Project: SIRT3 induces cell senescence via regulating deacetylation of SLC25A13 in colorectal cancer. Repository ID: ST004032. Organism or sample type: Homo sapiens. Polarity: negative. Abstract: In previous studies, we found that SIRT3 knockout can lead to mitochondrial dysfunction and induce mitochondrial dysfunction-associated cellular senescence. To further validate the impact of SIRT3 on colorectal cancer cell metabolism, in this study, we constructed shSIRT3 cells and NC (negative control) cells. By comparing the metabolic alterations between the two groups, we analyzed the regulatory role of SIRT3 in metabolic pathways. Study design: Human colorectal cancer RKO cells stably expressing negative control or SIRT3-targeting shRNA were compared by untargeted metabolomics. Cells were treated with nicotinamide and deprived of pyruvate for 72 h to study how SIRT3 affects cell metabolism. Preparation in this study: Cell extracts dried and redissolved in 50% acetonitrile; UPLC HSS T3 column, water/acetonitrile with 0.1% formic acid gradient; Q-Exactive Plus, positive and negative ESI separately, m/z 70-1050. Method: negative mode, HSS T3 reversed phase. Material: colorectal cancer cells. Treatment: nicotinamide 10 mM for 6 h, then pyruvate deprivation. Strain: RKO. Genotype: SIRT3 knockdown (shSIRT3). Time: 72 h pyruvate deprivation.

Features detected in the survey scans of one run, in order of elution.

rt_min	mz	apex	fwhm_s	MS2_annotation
11.80	83.0232	3.7e6	7
11.85	538.3131	7.9e7	7
11.89	476.2763	9.2e6	5	LPE 18:2, C23H44NO7P [M-H]-
11.90	526.3127	2.9e6	7
11.94	524.2763	1.4e7	5	LPE 22:6, C27H44NO7P [M-H]-
11.99	500.2765	2.2e7	5
12.00	564.3283	5.1e6	6	LPC 18:2, C26H50NO7P [M+HCOO]-
12.02	476.2763	1.6e7	6	LPE 18:2, C23H44NO7P [M-H]-
12.02	526.2920	3.1e6	6	LPE 22:5, C27H46NO7P [M-H]-
12.02	612.3280	2.5e6	6	LPC 22:6, C30H50NO7P [M+HCOO]-
12.03	315.2526	2.6e6	5	9,10-Dihydroxystearic acid, C18H36O4 [M-H]-
12.07	526.3129	3.5e6	6
12.08	588.3282	2.3e6	6	LPC 20:4, C28H50NO7P [M+HCOO]-
12.10	480.3076	1.7e7	12
12.10	82.9523	1.3e7	10
12.10	100.9317	2.4e6	12
12.11	117.9268	2.6e6	54
12.13	144.9215	1.1e7	9
12.13	277.1432	1.0e7	5
12.15	388.1539	3.0e7	4
12.15	564.3283	3.4e6	7	LPC 18:2, C26H50NO7P [M+HCOO]-
12.15	464.2762	3.2e6	5	LPE 17:1, C22H44NO7P [M-H]-
12.18	83.0232	4.8e6	30
12.20	84.9493	6.8e6	33
12.20	452.2764	4.3e6	5
12.20	100.9317	4.0e6	11
12.21	99.9239	2.9e6	12
12.23	295.2265	2.7e6	4
12.26	319.2264	2.6e6	4	C20H31O3-
12.28	115.9188	3.1e7	13
12.29	144.9216	1.2e7	10
12.33	233.1533	2.3e6	4
12.34	100.9317	6.7e6	4
12.36	144.9215	2.4e7	4
12.36	610.3335	2.8e6	6	C28H53NO11P-
12.37	299.2578	4.8e6	6	C18H35O3-
12.37	132.9215	4.3e6	9
12.37	297.2421	3.9e6	5
12.39	452.2765	1.6e7	7	LPE 16:0, C21H44NO7P [M-H]-
12.39	145.9217	2.7e6	11
12.39	355.1567	2.3e6	6
12.39	134.8930	2.3e6	5
12.44	433.1386	1.0e7	3
12.49	99.9239	6.0e6	10
12.49	107.0344	5.1e6	8
12.49	134.8927	2.6e6	10
12.50	478.2920	2.4e7	12	LPE 18:1, C23H46NO7P [M-H]-
12.50	381.1723	1.4e7	8
12.50	372.1589	5.7e6	4
12.50	145.0500	3.4e6	9
12.52	100.9317	1.5e7	4
12.52	342.2457	5.4e6	7
12.52	243.1952	2.5e6	5	C14H27O3-
12.53	115.9188	1.1e8	10
12.53	144.9216	4.6e7	9
12.53	116.9266	3.3e7	33
12.53	82.9523	2.0e7	9
12.53	116.9190	1.2e7	10
12.53	132.9215	7.5e6	9
12.53	99.9239	6.3e6	4
12.53	113.9244	5.5e6	8
12.53	145.9217	5.1e6	10
12.53	281.2473	4.3e6	6
12.53	370.2584	3.7e6	5	C20H36NO5-
12.53	117.9267	3.6e6	29
12.53	117.9172	3.1e6	10
12.55	742.5364	4.2e6	8
12.55	474.2840	3.3e6	11
12.55	716.5206	2.9e6	8
12.55	714.5052	2.3e6	8
12.58	299.2578	3.0e6	4
12.60	99.9239	3.7e6	6
12.60	107.0344	2.7e6	7
12.63	249.1483	5.3e6	4	C15H21O3-
12.66	84.0072	2.5e6	30
12.69	128.0334	4.2e6	34
12.81	106.0392	3.2e7	37
12.81	144.9216	1.5e7	11
12.81	100.9317	5.1e6	8
12.81	116.9190	4.8e6	6
12.81	83.0232	4.8e6	42
12.81	145.0501	2.4e6	44
12.87	128.0334	3.3e6	5
13.01	144.9216	1.7e7	15
13.01	327.2316	1.2e7	4
13.01	100.9317	5.4e6	9
13.01	427.1563	4.1e6	4
13.10	271.2267	4.0e7	4	C16H31O3-
13.14	100.9317	4.1e6	6
13.14	128.0334	3.9e6	22
13.18	303.2317	1.6e7	5	C20H32O2 [M-H]-
13.18	403.1565	4.8e6	5
13.18	269.2111	2.8e6	6	C16H29O3-
13.18	392.2428	2.3e6	6
13.22	115.9188	7.6e7	19
13.22	297.2422	4.4e7	4
13.22	144.9216	2.7e7	7
13.22	100.9317	9.7e6	9
13.22	116.9190	8.3e6	15
13.22	132.9216	4.6e6	9
13.22	99.9239	4.2e6	13
13.22	113.9244	3.8e6	9
13.22	107.0344	3.7e6	8
13.22	342.2271	3.6e6	4	C18H32NO5-
13.22	145.9217	3.2e6	17
13.23	409.2004	6.4e6	6	C25H29O5-
13.27	353.1411	2.7e6	7
13.35	379.1566	4.4e6	5
13.36	144.9216	2.7e7	12
13.36	473.2807	1.4e7	11	C28H42O4P-
13.36	82.9523	8.9e6	9
13.36	132.9216	4.4e6	13
13.36	99.9239	3.9e6	11
13.36	368.2427	3.1e6	4
13.36	350.2322	2.7e6	4	C20H32NO4-
13.36	692.6171	2.5e6	6	C43H82NO5-
13.36	352.2479	2.3e6	4	C20H34NO4-
13.38	83.0232	4.0e6	13
13.46	325.1829	2.0e7	9
13.46	311.1674	1.5e7	11
13.46	297.1517	1.4e7	9
13.46	339.1984	9.3e6	9	C19H31O3S-
13.46	265.1468	3.5e6	4
13.46	888.6207	2.9e6	4
13.46	309.1729	2.5e6	8
13.47	231.9303	1.5e7	12
13.47	174.9544	9.4e6	3
13.47	342.8534	9.2e6	3
13.47	189.9299	6.9e6	3
13.47	626.2219	5.6e6	3
13.47	885.5457	5.4e6	4
13.47	883.5310	5.0e6	4	PI 38:5, C47H81O13P [M-H]-
13.47	337.8609	4.6e6	3
13.47	89.9238	4.1e6	4
13.47	362.8739	3.9e6	3
13.47	209.9175	3.2e6	3
13.47	322.8854	3.1e6	3
13.47	260.9151	3.0e6	3
13.47	344.8497	2.5e6	3
13.47	351.8659	2.4e6	3
13.47	509.2865	2.3e6	5
13.49	478.2921	8.8e7	3	LPE 18:1, C23H46NO7P [M-H]-
13.49	192.9272	1.9e7	3
13.49	452.2765	8.1e6	4	LPE 16:0, C21H44NO7P [M-H]-
13.49	540.3286	7.8e6	5
13.49	597.3022	7.2e6	3	LPI 18:1, C27H51O12P [M-H]-
13.49	599.3180	7.0e6	4
13.49	436.2815	6.9e6	7	C21H43NO6P-
13.49	90.9317	6.7e6	4
13.49	338.8575	6.7e6	6
13.49	834.5259	5.3e6	4	PS 40:6, C46H78NO10P [M-H]-
13.49	464.3126	4.7e6	4	C23H47NO6P-
13.49	776.5415	4.5e6	13
13.49	747.5630	4.2e6	6
13.49	571.2866	3.7e6	4
13.49	146.9215	2.8e6	3
13.49	546.2792	2.8e6	3
13.49	774.5262	2.7e6	12	PC 32:2, C40H76NO8P [M+HCOO]-
13.49	92.9271	2.5e6	4
13.49	786.5261	2.3e6	5
13.50	146.9641	3.3e6	7
13.50	226.9077	3.2e6	5
13.52	132.8660	5.9e6	7
13.52	207.9171	5.0e6	18
13.53	224.9074	1.3e7	9
13.53	134.8633	3.5e6	9
13.53	197.8882	3.5e6	8
13.53	104.9261	2.3e6	11
13.55	146.9367	5.9e6	6
13.56	336.8573	7.0e6	12
13.56	187.8593	3.1e6	12
13.60	190.9268	2.6e7	16
13.60	214.8785	1.2e7	13
13.60	146.9367	5.8e6	10
13.60	103.9183	4.3e6	16
13.61	307.8547	3.0e6	19
13.66	241.8976	2.2e7	12
13.72	243.8979	6.5e6	9
13.72	215.8670	2.6e6	9
13.72	245.8935	2.4e6	11
13.72	252.9150	2.3e6	6
13.74	276.8665	3.1e6	4
13.74	259.8765	2.6e6	4
13.74	249.8476	2.5e6	4
13.77	173.9244	3.9e6	11
13.79	89.0225	1.2e7	23
13.79	197.8063	4.3e6	16
13.79	195.8092	3.4e6	15
13.82	116.9266	2.9e8	6
13.82	144.9216	1.3e7	7
13.82	99.9239	8.0e6	7
13.82	290.8525	5.8e6	11
13.82	100.9317	4.1e6	6
13.82	134.8927	4.0e6	5
13.82	200.8572	2.5e6	5
13.84	216.8523	4.0e7	5
13.84	117.9267	3.2e7	6
13.84	115.9189	3.0e7	9
13.84	114.9322	1.4e7	6
13.84	217.8524	8.9e6	5
13.84	316.7772	8.3e6	5
13.84	112.9837	7.3e6	39
13.84	261.8498	5.7e6	10
13.84	214.8578	3.9e6	5
13.84	218.8511	2.5e6	5
13.84	416.7022	2.4e6	4
13.85	161.9118	2.8e6	11
13.93	631.9359	2.4e6	13
13.95	579.0247	6.3e6	16	Uridine 5'-diphosphoglucuronic acid, C15H22N2O18P2 [M-H]-
14.56	89.0225	1.9e7	26
14.60	88.9861	1.2e7	12
14.85	88.9862	1.1e7	5
